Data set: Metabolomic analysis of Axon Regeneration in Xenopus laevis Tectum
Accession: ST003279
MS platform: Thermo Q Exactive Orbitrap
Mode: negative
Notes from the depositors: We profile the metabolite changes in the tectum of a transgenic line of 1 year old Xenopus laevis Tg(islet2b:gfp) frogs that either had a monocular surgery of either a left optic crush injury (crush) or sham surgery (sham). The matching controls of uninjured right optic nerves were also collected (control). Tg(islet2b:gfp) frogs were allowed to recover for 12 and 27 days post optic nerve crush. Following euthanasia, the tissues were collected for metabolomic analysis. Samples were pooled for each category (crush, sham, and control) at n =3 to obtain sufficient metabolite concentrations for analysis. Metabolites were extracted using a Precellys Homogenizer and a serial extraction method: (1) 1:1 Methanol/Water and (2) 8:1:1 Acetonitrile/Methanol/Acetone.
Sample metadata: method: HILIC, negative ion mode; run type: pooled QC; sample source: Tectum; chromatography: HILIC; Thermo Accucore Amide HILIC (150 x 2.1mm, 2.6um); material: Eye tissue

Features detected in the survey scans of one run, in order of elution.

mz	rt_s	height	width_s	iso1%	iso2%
185.8448	310	2.5e3	18	-	-
172.0650	310	2.0e3	14	-	-
110.8980	312	1.9e4	16	-	-
160.8379	312	1.3e4	7	-	-
132.8699	312	5.3e3	29	-	-
183.8477	312	3.7e3	22	-	-
208.9876	312	1.8e3	21	-	-
112.9524	312	1.5e3	17	-	-
239.0964	312	1.2e3	18	-	-
261.9804	315	2.5e3	10	-	-
424.2110	315	1.3e3	21	-	-
312.9732	315	1.3e3	19	-	-
186.9177	318	5.1e3	23	-	-
192.8629	318	4.1e3	9	-	-
112.9870	318	3.7e3	7	-	-
276.8249	318	3.4e3	12	-	-
204.8889	318	2.8e3	9	-	-
260.8510	318	2.6e3	24	-	-
188.9147	318	2.3e3	9	-	-
358.8518	318	2.0e3	12	-	-
338.7939	318	1.9e3	13	-	-
278.8223	318	1.7e3	13	-	-
173.0036	318	1.6e3	19	-	-
122.9249	318	1.5e3	21	-	-
160.0067	318	1.3e3	7	-	-
341.0512	318	1.3e3	15	-	-
258.0566	318	1.2e3	14	-	-
245.9889	318	1.2e3	14	-	-
266.7962	318	1.1e3	11	-	-
370.8153	318	1.1e3	14	-	-
277.1228	318	1.1e3	18	-	-
139.8960	318	8.3e2	18	-	-
225.0614	320	2.0e4	5	7	-
179.9022	320	1.8e4	7	-	-
282.0381	320	1.8e4	7	-	-
157.8704	320	1.7e4	9	-	-
272.0093	320	1.6e4	7	-	-
212.9207	320	1.6e4	9	-	-
136.9089	320	1.4e4	9	-	-
244.0958	320	1.4e4	9	8	28
